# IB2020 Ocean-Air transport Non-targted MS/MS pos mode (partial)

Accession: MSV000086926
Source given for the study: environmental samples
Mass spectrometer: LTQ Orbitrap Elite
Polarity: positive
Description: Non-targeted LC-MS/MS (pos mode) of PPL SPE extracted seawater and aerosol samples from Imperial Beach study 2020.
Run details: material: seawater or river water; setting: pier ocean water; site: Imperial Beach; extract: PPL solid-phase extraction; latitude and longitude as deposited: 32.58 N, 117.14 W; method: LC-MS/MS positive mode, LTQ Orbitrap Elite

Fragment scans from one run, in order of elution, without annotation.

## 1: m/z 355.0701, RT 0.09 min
73.0463|8  91.0568|100  112.1500|4  135.9644|4  268.9781|34  285.0083|88  286.9884|23  303.0189|63  304.9965|5  355.0687|76

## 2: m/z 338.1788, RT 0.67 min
144.1010|49  291.9881|42  292.0801|74  293.1073|44  294.1748|47  306.1544|38  310.0851|29  310.1357|42  320.0764|86  320.1167|100  320.1535|53  321.1069|39

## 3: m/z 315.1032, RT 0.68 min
164.9196|22  170.0870|1  213.0728|3  223.0578|1  315.1033|100

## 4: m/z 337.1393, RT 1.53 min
168.0650|1  230.0815|1  248.0929|2  273.0809|2  273.1230|1  275.1008|1  275.1398|2  277.0820|1  277.1183|2  291.0979|6  291.1342|3  292.0820|1  292.1192|1  293.1509|1  301.0817|1  301.1182|4  305.1150|2  319.0927|8  319.1289|24  320.0764|1  320.1123|2  337.1402|100

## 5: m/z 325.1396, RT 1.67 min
209.1165|5  235.1082|1  237.0888|2  237.1105|9  261.0890|1  261.1229|2  262.1075|2  263.1041|2  263.1386|2  269.1386|2  279.0989|2  279.1342|4  280.1182|3  289.0817|2  289.1185|4  290.1031|2  293.0766|2  293.1133|2  307.0928|8  307.1291|25  308.1140|4  325.1403|100

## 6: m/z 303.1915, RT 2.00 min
70.0631|79  70.0670|52  86.0942|15  86.0994|5  183.1487|100  188.1275|14  190.1069|5  206.1381|68  211.1078|16  211.1436|17  216.1225|16  229.1223|5  239.1094|4  257.0949|10  259.1469|5  275.1053|6  275.1409|5  285.0907|8  285.1222|8  285.1547|6  285.1802|39

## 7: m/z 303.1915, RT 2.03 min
70.0647|100  86.0960|15  183.1486|65  188.1276|7  206.1380|49  211.1071|5  211.1436|12  216.1224|11  257.0936|6  275.1046|4  285.0886|4  285.1247|6  285.1803|25  303.1960|77

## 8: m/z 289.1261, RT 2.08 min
188.0701|12  229.0839|8  231.0821|11  243.1012|10  243.1125|7  245.0931|22  245.1286|19  245.1649|7  247.1071|7  261.1214|18  271.0710|100  271.1100|33  271.1411|9  271.1684|10

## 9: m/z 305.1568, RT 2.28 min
86.0959|1  245.0959|1  259.1107|1  259.1440|3  261.0879|1  261.1257|1  263.1029|1  277.1179|1  287.0659|1  287.1019|3  287.1377|2  305.1544|100

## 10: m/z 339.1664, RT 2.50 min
152.0693|10  222.0759|9  226.0816|63  267.1806|26  275.0982|11  277.1660|41  279.1001|11  279.1327|10  289.1169|11  293.1126|34  293.1495|23  294.1332|9  295.1737|18  303.0965|15  303.1333|17  304.0847|11  304.1109|11  307.1281|25  321.1072|70  321.1453|100  322.0905|15  322.1275|19

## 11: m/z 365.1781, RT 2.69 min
347.1665|42  348.1717|5  365.1764|100

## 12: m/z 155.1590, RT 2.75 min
91.0538|15  92.0600|27  121.0976|73  155.1587|100

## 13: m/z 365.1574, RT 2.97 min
245.1296|14  259.0968|5  273.1169|6  291.1317|6  301.1129|9  303.1320|5  305.1118|10  305.1495|8  306.1616|6  319.1268|19  319.1624|6  320.1127|5  321.1814|5  329.1096|9  329.1479|7  333.1071|14  333.1474|17  337.1411|7  347.1224|51  347.1646|100  348.1079|6  348.1402|6

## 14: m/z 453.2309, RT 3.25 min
435.2191|18  436.2237|3  453.2295|100

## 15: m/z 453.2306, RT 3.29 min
435.2189|18  436.2232|3  453.2288|100

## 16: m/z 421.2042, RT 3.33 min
363.1616|4  364.1646|1  421.2066|100

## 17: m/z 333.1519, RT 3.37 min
333.1512|100

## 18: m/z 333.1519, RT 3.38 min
316.1900|1  333.1511|100

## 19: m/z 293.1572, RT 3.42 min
105.0331|4  171.1203|90  172.1237|6  275.1463|5  293.1566|100

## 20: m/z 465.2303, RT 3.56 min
407.1877|4  408.1908|1  465.2367|100

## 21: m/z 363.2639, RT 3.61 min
257.1170|1  271.1332|1  299.1274|1  303.1367|1  317.1453|2  318.1338|1  327.1274|1  331.1282|1  345.1040|1  345.1419|3  345.1817|1  346.1295|1  363.2629|100

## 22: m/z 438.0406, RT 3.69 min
87.0310|7  146.0443|7  166.0980|8  178.0853|6  191.1063|9  192.1011|17  220.0956|7  220.1323|7  238.1068|42  248.1272|11  251.1145|9  252.1224|61  253.1258|7  265.1301|17  266.1379|100  267.1414|13  293.1250|9  296.1121|29  310.1277|9  311.1354|61  312.1389|8  438.0395|16

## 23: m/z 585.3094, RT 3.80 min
184.0724|1  567.2967|11  568.3003|2  585.3074|100

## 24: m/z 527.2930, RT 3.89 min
82.9906|1  84.9547|1  86.0961|3  112.0913|1  121.0648|1  125.0591|2  147.8557|1  151.0745|1  151.1988|1  179.8574|2  199.0418|2  199.1822|2  279.1229|2  329.7711|1  347.1663|4  432.9168|1  435.1740|1  467.1787|2  491.1747|1  509.1461|2  509.2093|3  527.2956|100

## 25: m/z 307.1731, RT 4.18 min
185.1362|100  186.1395|8  307.1728|71

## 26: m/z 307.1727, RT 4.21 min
185.1358|100  186.1392|8  307.1723|78

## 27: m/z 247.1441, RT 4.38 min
147.0550|5  174.0910|4  202.1223|100  212.1066|10  218.1045|5  229.1358|6  230.1171|49  247.1450|100

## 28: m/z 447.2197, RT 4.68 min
135.0796|32  151.0742|39  283.1315|36  309.1470|34  323.1234|34  327.1570|35  341.1349|57  341.1705|40  355.1518|38  365.1357|32  373.1684|31  383.1480|51  383.1851|39  385.1592|34  387.1443|42  401.1601|48  401.1983|31  403.1704|59  411.1426|31  415.1408|33  429.1468|100  429.2016|80

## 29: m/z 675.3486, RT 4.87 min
176.1064|24  177.1105|3  206.1171|3  234.1115|3  601.3458|24  602.3493|9  675.3458|100

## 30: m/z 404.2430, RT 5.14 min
344.2209|36  404.2389|100

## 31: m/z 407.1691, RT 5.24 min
345.1648|2  363.1385|2  363.1781|2  375.1026|2  375.1422|2  389.1551|5  389.2006|3  407.1648|100

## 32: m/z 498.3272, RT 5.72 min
89.0588|4  133.0852|7  166.9243|4  215.1271|100  216.1309|40  259.1521|21  260.1554|7  303.1793|19  304.1809|9  347.2024|5  348.2056|7  431.3257|4  435.2524|8  475.2361|8

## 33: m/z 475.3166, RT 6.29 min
107.0847|1  121.1002|1  123.0796|1  133.1004|1  135.0796|1  149.0950|1  161.0953|1  173.0956|1  229.1573|2  241.1212|1  247.1691|2  276.1942|3  309.2140|2  353.1693|1  431.1982|1  439.2894|2  443.1633|1  447.3183|1  457.1712|2  457.2191|2  457.3049|16  475.3105|100

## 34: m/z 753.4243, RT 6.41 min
65.9262|6  71.0746|7  86.9880|6  93.8789|6  93.8846|6  143.1172|25  149.0584|7  184.0717|12  191.1555|6  265.1843|7  268.8660|6  284.2185|6  376.7537|6  388.4123|6  427.2233|6  437.2115|8  475.5417|8  626.3340|9  634.9061|7  753.4262|100

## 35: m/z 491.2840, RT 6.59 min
111.0792|43  121.1002|42  135.0797|44  137.0946|46  151.0741|44  153.0539|39  167.0689|46  173.0948|49  189.0897|62  191.0700|39  193.0853|52  207.1002|44  243.1372|49  257.1150|50  271.1299|55  387.2103|49  413.1923|47  417.1898|38  427.2071|49  447.1937|61  459.1596|55  473.2118|100

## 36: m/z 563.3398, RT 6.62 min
55.9302|54  85.0641|52  94.0511|50  107.0855|54  120.1350|54  131.0846|55  133.0158|55  143.1171|55  145.0989|56  149.0962|82  163.1108|56  168.9280|52  187.1104|63  193.0862|90  213.1279|55  227.1053|88  235.1312|78  243.1383|98  280.2885|57  297.1458|100  298.2844|58  353.3803|73

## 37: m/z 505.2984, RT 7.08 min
349.1824|100  350.1848|12

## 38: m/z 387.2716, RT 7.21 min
133.1013|1  135.0807|1  211.1130|1  231.1381|1  269.1542|1  271.1313|1  299.1624|1  309.1497|1  313.2175|1  323.1644|2  325.1793|1  327.1591|2  327.1945|1  341.1758|2  341.2109|2  343.1894|2  351.1916|1  355.1526|1  355.1898|1  369.1681|3  369.1998|3  387.2708|100

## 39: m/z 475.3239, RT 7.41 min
93.0692|1  95.0851|2  109.1006|2  121.1006|1  133.1009|2  135.0796|1  147.1158|1  149.0954|2  151.0751|2  161.0954|1  175.1103|1  179.1060|1  187.1115|2  191.1060|2  203.1061|2  227.1071|1  243.1373|1  347.1814|3  443.2026|2  457.2164|2  457.2631|2  475.3260|100

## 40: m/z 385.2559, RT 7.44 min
109.1012|1  121.1011|1  147.0801|1  205.1224|1  215.1074|1  229.1230|1  265.1221|1  269.1523|1  293.1534|1  307.1671|1  311.1633|1  311.2006|1  321.1846|1  325.1815|1  339.1579|1  339.1948|1  339.2313|1  353.1744|1  367.1505|1  367.1848|2  367.2314|1  385.2551|100

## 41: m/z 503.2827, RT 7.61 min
55.9133|1  89.0590|1  95.0485|1  109.0644|1  121.1008|1  133.0850|1  147.1155|1  163.1104|1  173.1320|1  213.1283|1  217.1204|1  375.1730|1  485.2051|1  503.2770|100

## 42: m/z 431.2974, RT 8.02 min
135.0804|1  135.1168|1  137.0956|1  149.0962|1  151.0749|2  175.1108|1  205.0854|1  207.1380|1  285.1474|1  293.1542|1  303.1556|1  311.1629|1  325.1805|1  357.1709|1  367.2260|1  371.1835|1  385.2382|1  387.2128|1  399.1797|2  413.1914|1  413.2325|1  431.2971|100

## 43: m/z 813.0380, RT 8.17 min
331.0982|12  345.1129|5  455.1798|8  521.2336|100  523.2482|35

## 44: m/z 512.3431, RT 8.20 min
257.1739|100  512.3469|15

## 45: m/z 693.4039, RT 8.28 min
52.0497|4  61.8951|4  63.9342|4  165.0903|4  167.1068|6  183.9220|5  188.1564|5  214.9621|5  218.1585|6  375.7922|5  391.9722|6  393.2024|5  454.1041|6  565.2676|12  565.9839|5  655.1675|6  693.4036|100

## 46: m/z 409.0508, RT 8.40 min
88.9782|46  89.0591|43  102.8765|46  105.0194|51  145.0996|45  147.0794|46  147.1162|60  149.0951|76  149.1322|46  159.1169|62  185.0251|47  191.1065|82  195.0986|45  211.1097|45  227.1419|67  235.1483|49  257.1542|46  259.2047|46  276.1961|46  285.1830|46  391.2225|66  391.2595|100

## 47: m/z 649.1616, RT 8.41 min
176.9918|52  195.0023|96  269.0390|19  309.2428|8  327.2526|14  349.2339|69  367.2444|100  411.1926|6  429.1999|45  447.2119|10  503.2365|36  521.2463|69

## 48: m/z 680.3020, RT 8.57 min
156.1014|39  184.0738|11  196.1322|12  236.1634|6  264.1956|7  282.2052|21  282.2790|7  292.1904|7  310.1998|41  322.2369|5  365.2672|6  438.1121|9  442.3285|5  460.3398|7  478.3500|19  498.3493|5  516.3657|33  534.3764|100  552.3879|62  606.2568|9  662.2869|22  680.2949|53

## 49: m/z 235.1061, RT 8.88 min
111.0531|19  151.0385|49  152.0418|3  235.1054|100

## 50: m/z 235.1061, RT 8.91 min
111.0532|17  151.0386|46  235.1056|100

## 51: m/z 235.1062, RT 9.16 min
111.0532|16  151.0385|42  175.1113|3  179.0697|2  207.1375|2  217.1217|30  235.1061|100

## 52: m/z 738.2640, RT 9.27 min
400.2314|6  440.2622|4  574.3709|100  575.3732|10  576.3864|26  610.3478|4

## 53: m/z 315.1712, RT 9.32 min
114.9608|3  153.1018|3  154.1080|32  170.0851|64  186.1643|3  283.1133|3  315.1699|100

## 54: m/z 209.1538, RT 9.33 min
181.1009|1  209.1527|100

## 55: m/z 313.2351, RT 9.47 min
71.0854|2  81.0696|2  83.0852|2  85.1008|2  95.0851|3  97.1008|2  109.1007|2  121.1012|1  123.1165|2  211.1114|1  229.1218|1  239.1435|2  239.1791|2  253.1582|3  267.1736|2  271.1690|1  281.1535|2  282.2418|2  285.1848|1  295.1691|3  295.2049|2  313.2359|100

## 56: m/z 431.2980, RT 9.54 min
311.2936|11  312.2971|40  431.2969|100

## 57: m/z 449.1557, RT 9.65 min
403.1214|20  408.1252|14  421.1326|74  426.1379|100  444.1484|79  449.1566|16

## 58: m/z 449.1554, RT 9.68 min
383.0952|6  403.1219|21  408.1261|12  421.1329|79  426.1381|100  444.1487|76  449.1554|16

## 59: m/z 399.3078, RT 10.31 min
399.2683|100  399.3062|17

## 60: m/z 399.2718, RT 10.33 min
142.9381|100

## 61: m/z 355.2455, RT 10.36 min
355.2458|100  355.2815|73

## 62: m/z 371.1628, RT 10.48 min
89.0592|4  133.0855|4  177.1110|1  371.1617|100

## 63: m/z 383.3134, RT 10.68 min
382.1205|2  383.1282|40  383.2736|17  383.3124|100
